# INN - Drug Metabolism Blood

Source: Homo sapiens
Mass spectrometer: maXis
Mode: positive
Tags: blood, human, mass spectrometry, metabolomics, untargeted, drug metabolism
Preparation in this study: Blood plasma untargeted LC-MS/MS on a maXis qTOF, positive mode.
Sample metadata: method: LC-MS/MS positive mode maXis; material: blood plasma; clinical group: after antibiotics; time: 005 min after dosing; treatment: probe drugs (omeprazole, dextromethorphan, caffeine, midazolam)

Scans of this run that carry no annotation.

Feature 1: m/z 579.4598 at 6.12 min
579.4614:100 559.4725:34 560.4733:25 543.4670:17 561.4818:17 577.4733:15 175.1502:12 542.4575:11 193.1678:10 265.2218:10 545.5183:10 524.4734:8 541.4620:8 418.1180:8

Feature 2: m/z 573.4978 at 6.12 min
573.4941:100 559.4620:44 571.4229:24 243.1787:20 155.1068:20 429.3892:17 517.4755:14 277.2205:14 521.4370:14 553.4115:12 405.3650:12 257.2153:12 202.8512:11 205.1595:11

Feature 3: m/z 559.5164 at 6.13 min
559.5167:100 437.4341:4 527.4802:2 557.4497:2 419.4232:2 420.4259:2 269.2417:1 545.4924:1 221.1939:1 440.8676:1 526.4686:1 81.0730:1 139.1514:1 438.4323:1

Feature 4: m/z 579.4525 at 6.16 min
579.4606:100 559.4795:44 561.4859:21 560.4778:17 576.4851:13 527.4904:10 526.4682:10 537.5669:9 122.1046:8 521.3546:8 577.5029:8 562.4855:7 509.2525:7 545.5028:7

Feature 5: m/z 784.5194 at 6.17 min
219.1752:100 184.0773:62 619.4951:44 559.5144:34 220.1794:31 617.4656:31 741.3753:27 443.8008:26 664.4491:21 720.3770:20 743.3605:20 303.1707:19 405.0851:19 620.5328:19

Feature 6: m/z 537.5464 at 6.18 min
282.2801:100 299.3057:55 281.2950:31 300.3089:12 283.2814:11 284.2783:4 453.7842:4 301.3162:4 535.3229:3

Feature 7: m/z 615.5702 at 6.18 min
339.2478:100 613.4357:93 337.2311:87 317.2117:78 613.3329:54 143.1129:31 341.1968:31 80.9556:30 421.7822:23 599.2386:23 407.2143:22 556.3622:21 560.5338:21 185.0147:21

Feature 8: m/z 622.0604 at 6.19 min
619.4907:100 620.4945:64 339.2484:41 540.0035:37 558.0178:17 415.9687:14 340.2507:12 477.9879:12 455.9944:12 331.9554:10 311.9455:9 393.9710:9 618.4775:8 274.9352:8

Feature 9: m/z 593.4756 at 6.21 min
591.4584:100 593.4813:65 279.2338:31 310.3093:31 309.3267:29 327.3334:28 339.2507:19 299.2610:19 337.2286:18 263.2374:17 311.3096:15 344.1949:13 577.4879:12 235.1323:12

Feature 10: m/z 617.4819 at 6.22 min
617.4758:100 615.5774:32 339.2538:18 540.0049:16 337.2398:14 615.4557:13 477.9938:8 338.2417:6 245.9394:6 343.2503:5 352.9427:5 559.5355:5 169.1584:4 615.4008:4

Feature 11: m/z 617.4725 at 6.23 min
617.4784:100 615.5783:35 337.1668:12 615.4640:11 340.2499:10 339.2571:9 540.0057:8 477.9909:8 279.2389:6 319.2253:6 337.2374:6 343.2188:5 582.0296:5 340.2774:4

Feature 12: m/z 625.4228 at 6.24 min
622.0291:100 623.0324:32 540.0034:11 625.4140:5 413.9771:3 228.9086:3

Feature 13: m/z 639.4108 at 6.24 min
603.4371:100 604.4448:56 361.2363:35 216.9238:23 637.4012:16 637.4464:16 343.2247:14 341.2025:14 585.0862:14 473.2335:13 581.4597:13 604.5433:12 393.1786:11 81.0309:11

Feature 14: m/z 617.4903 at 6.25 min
615.5784:100 339.2530:94 337.2309:53 540.0011:43 337.1703:36 343.2223:32 615.4568:29 319.2279:23 477.9973:22 269.9322:21 558.0230:17 413.9716:16 615.4023:16 354.2030:15

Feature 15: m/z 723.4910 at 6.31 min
685.4348:100 686.4424:37 663.4568:25 664.4625:12 607.3895:11 687.4473:8 551.3293:5 665.4546:5 495.2630:4 383.1427:3 341.2060:3 371.1865:3

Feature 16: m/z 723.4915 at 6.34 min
685.4355:100 686.4423:31 663.4581:14 664.4597:9 551.3317:8 607.3854:7 495.2709:6 687.4443:4

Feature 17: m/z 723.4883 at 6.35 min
685.4356:100 686.4418:29 663.4562:19 687.4398:8 664.4602:7 551.3277:6 607.3945:6 608.3923:5 496.2638:5 495.2635:4

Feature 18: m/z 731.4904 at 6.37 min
687.4423:100 686.4406:32 688.4573:13 82.9477:10 688.4180:8 529.4840:8 608.3624:8 326.9703:7 561.4479:7 136.0473:6 493.3342:6 658.3552:6 729.5612:6 140.0642:6

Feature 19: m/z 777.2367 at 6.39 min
355.0712:100 371.0981:78 372.1001:44 356.0718:44 445.1206:41 429.0952:37 282.0474:36 299.0580:33 281.0508:25 373.0984:22 283.0336:21 341.0251:20 268.0001:20 446.1235:20

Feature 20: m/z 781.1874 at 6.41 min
781.1877:100 372.1040:8 223.0607:8 356.0684:7 299.0709:7 357.0713:6 355.0770:6 371.1011:5 282.0577:5 149.0487:4 225.0436:3 445.1268:3 432.1050:3 301.0597:3

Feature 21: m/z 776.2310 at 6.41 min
355.0708:100 371.1022:89 445.1200:45 372.0991:44 429.0880:42 223.0624:33 446.1229:32 299.0628:32 359.0236:24 224.0646:22 298.0854:21 341.0178:20 297.0805:20 430.0890:18

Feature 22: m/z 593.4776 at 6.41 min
593.4749:100 310.3067:64 327.3383:41 339.2471:24 309.3286:17 317.2131:14 155.1046:12 357.0824:11 339.1677:11 591.4610:9 318.2083:9 552.4131:9 314.9139:8 463.4111:8

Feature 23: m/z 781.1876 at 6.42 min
781.1877:100 371.1056:10 373.0999:6 356.0736:6 357.0707:6 355.0685:5 445.1164:4 223.0645:3 281.0513:3 372.0959:3 448.1313:3 429.1000:2 505.1108:2 297.0815:2

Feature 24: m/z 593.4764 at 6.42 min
593.4754:100 310.3100:43 327.3429:32 311.3163:17 533.4991:15 339.2492:14 82.9509:11 189.1647:11 244.8436:10 299.2556:10 591.4871:10 309.3361:10 281.2466:10 317.2040:9

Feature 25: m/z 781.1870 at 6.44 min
781.1871:100 372.1051:8 447.1070:7 371.0989:6 357.0719:6 297.0815:5 299.0660:5 431.0889:5 373.0814:5 449.1209:5 124.0881:4 361.1813:4 362.0303:4 359.0312:4

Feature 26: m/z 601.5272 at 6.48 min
601.5304:100 321.2398:16 322.2448:13 528.7805:13 462.7026:12 599.4197:12 317.2177:11 595.0610:11 599.4618:11 299.1157:11 133.0845:10 147.0622:10 284.2842:10 185.1155:10

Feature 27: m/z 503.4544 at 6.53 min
503.4569:100 182.8699:12 418.0226:12 222.1941:11 240.9814:11 430.0330:11 401.9113:11 343.9343:10 416.2174:10 435.9852:10 198.8660:9 201.0110:9 235.1343:9 465.0091:9

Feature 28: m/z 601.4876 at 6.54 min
601.4797:100 599.4811:40 340.1882:25 429.9456:22 324.8807:22 260.0796:21 233.0921:21 321.2391:20 437.9531:19 365.1951:19 262.0217:18 303.2381:18 437.1844:18 90.9763:17

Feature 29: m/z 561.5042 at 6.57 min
559.5164:100 107.9667:12 165.1675:10 82.9454:9 327.3404:9 344.7846:9 558.4539:8 264.8282:8 80.9476:8 177.0176:8 280.2561:8 395.2646:8 559.4199:8 419.3873:7

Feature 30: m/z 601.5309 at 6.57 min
601.5322:100 321.2422:20 274.0292:13 322.2390:11 190.9303:10 441.9456:10 428.3796:9 459.3415:9 162.0132:9 599.4766:9 137.0578:9 284.9970:9 399.7887:9 400.7353:9

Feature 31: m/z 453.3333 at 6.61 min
453.3310:100 187.0395:29 451.2694:20 166.1255:17 284.8195:17 179.1029:12 282.9335:11 412.0137:11 188.0402:11 327.2145:11 278.8146:10 384.8377:10 363.2468:9 336.8149:9

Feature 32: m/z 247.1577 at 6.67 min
124.0879:100 80.9492:30 207.1401:9 153.9782:8 123.8537:8 230.1483:8 165.0972:8 206.1383:8 123.9763:8 189.1188:8 190.0689:8 191.1149:8 190.0017:7 126.0855:7

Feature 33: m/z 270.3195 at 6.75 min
254.2453:100 135.1037:49 268.8151:44

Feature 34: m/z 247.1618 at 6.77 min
124.0884:100 80.9492:17 125.0913:16 148.0852:9 165.1163:8 222.8675:6 148.9804:5 115.0112:4 230.1337:4 181.9861:4

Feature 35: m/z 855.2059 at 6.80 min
855.2051:100 355.0643:26 371.1006:15 158.9652:11 431.0879:10 223.0841:10 356.0630:9 373.0934:9 299.0603:9 357.0617:8 239.0916:7 852.2640:7 684.9471:6 285.0161:6

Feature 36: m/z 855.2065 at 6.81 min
855.2035:100 372.1043:19 299.0788:11 373.1076:10 223.0636:10 446.1216:8 445.1224:7 239.0935:7 485.1564:6 536.8506:6 356.8039:6 418.0306:6 673.3589:6 695.2567:6

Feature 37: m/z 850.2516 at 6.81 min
371.1046:100 355.0721:71 429.0884:60 373.0927:33 281.0487:30 445.1268:27 223.0618:25 356.0693:22 360.0288:22 416.0408:22 430.0889:21 357.0564:19 611.4527:16 167.0603:16

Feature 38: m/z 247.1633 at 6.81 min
124.0882:100 125.0918:15 148.0872:14 247.1647:10 164.9591:8 145.9116:6 80.9503:4 148.9699:4 206.1484:4

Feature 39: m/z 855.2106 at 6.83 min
855.2068:100 371.0999:13 355.0699:10 446.1183:9 356.0734:8 429.0877:8 372.1031:8 151.0521:8 374.0766:7 297.0752:6 445.9155:6 300.0580:5 342.0396:5 149.0458:5

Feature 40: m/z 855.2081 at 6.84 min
855.2086:100 355.0735:16 301.0631:15 224.0707:14 441.7397:14 416.0352:13 445.1254:12 373.0965:11 430.0832:11 228.9477:10 140.0682:10 481.8724:10 285.0426:10 760.9996:10

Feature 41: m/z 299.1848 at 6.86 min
299.1830:100 82.9465:16 184.9003:12 253.2533:11 297.2294:10 201.0773:9 256.0918:9 245.0738:8 145.9535:8 80.9401:7 186.2336:7 233.8936:6 181.9605:5

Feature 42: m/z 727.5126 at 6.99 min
685.4366:100 686.4531:42 226.9539:20 687.4340:20 727.5195:15 272.9703:13 176.0386:11 499.2775:11 374.8385:10 258.8229:10 315.9538:10 80.9484:10 141.0751:10 329.8783:10

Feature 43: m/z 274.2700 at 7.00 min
255.7295:100 272.2619:90 80.9506:79 217.1028:67 158.9699:56 139.9971:52 254.2445:52 203.1051:50 268.9747:37 195.9811:33

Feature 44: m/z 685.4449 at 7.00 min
240.1057:100 216.9165:82 351.9237:77 465.0580:77 226.9478:75 543.0571:75 433.3282:73 501.2241:73 683.4288:73 557.2756:70 196.8618:68 394.9551:68 431.1018:68 682.5418:68

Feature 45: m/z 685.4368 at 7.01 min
685.4343:100 647.4419:7 243.1217:5 268.8542:5 401.0410:5 426.3280:5 683.5132:5 167.9223:5 257.9768:5 602.3654:5 629.3773:5 629.4786:5 345.7711:4 645.1644:4

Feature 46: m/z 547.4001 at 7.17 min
306.1411:100 545.3798:82 179.1022:53 430.9992:53 113.1338:49 148.9399:49 218.9182:49 445.2854:49 247.8538:47 428.8629:47 244.9266:44 323.1489:44 364.7763:44 410.8533:44

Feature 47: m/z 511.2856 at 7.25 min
142.9392:100 80.9498:30 511.2796:18 400.8183:13 311.0531:13 226.9542:12 489.8177:12 265.1227:11 339.0353:10 334.0663:10 337.0762:10 246.9341:9 299.3044:9 94.0662:9

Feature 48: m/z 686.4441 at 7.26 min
686.4381:100 164.9211:29 226.9543:25 80.9492:23 216.9188:21 303.8065:18 330.2400:16 158.9618:15 683.5373:15 546.9656:15 561.7987:15 403.9136:14 374.2401:12 523.2493:12

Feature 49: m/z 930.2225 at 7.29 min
930.2269:100 373.0992:39 356.0616:24 374.0772:15 718.7158:13 221.9911:13 286.0109:13 342.0220:13 694.6870:13 206.8923:12 371.1044:12 429.0881:12 357.0828:11 248.8792:11

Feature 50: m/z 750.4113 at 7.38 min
709.3860:100 711.3891:70 710.3866:37 164.9181:18 487.1757:16 417.9605:16 693.3502:15 623.2611:13 304.0568:13 315.0564:11 329.1594:11 691.3629:11 175.1148:11 217.9184:11

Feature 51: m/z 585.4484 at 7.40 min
107.9673:100 585.4534:97 226.9473:56 158.9644:42 322.9775:41 432.1087:34 299.1374:33 417.8074:29 429.1378:29 540.7791:29 244.9714:29 566.3090:29 82.9447:27 553.2949:27

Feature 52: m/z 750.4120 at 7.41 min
709.3818:100 711.3832:33 710.3849:31 712.3881:14 226.9533:13 544.6801:12 216.9201:11 471.1792:10 696.3433:9 163.0566:9 365.8155:8 324.7305:8 680.7799:8 265.1976:7

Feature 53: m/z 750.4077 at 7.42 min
709.3760:100 711.3829:36 710.3842:36 693.3521:19 712.3826:19 158.9691:12 713.3835:9 226.9481:9 213.0117:8 694.3624:8 305.9107:8 374.7243:7 80.9492:7 203.0602:7

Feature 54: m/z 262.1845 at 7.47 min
245.1514:100 164.0717:69 164.1085:61 171.0912:51 80.9486:50 189.0970:50 179.1088:43 138.1026:39 161.0972:35 221.2023:35 220.0854:29 90.9786:28 176.1437:22 221.7685:22

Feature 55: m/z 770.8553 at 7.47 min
226.9507:100 498.9001:20 430.9174:18 362.9263:18 158.9626:15 200.9538:11 90.9788:9 216.9257:8 291.9008:7 708.4367:7 224.8782:6 227.9516:6 244.9195:6 362.2876:6

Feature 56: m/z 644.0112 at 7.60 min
644.0082:100 634.5320:11 259.8950:10 190.8767:8 341.7889:8 530.8942:8 411.7708:7 483.1183:7 412.1566:7 154.9854:6 230.8867:5 619.7165:5 550.6603:5 362.7224:4
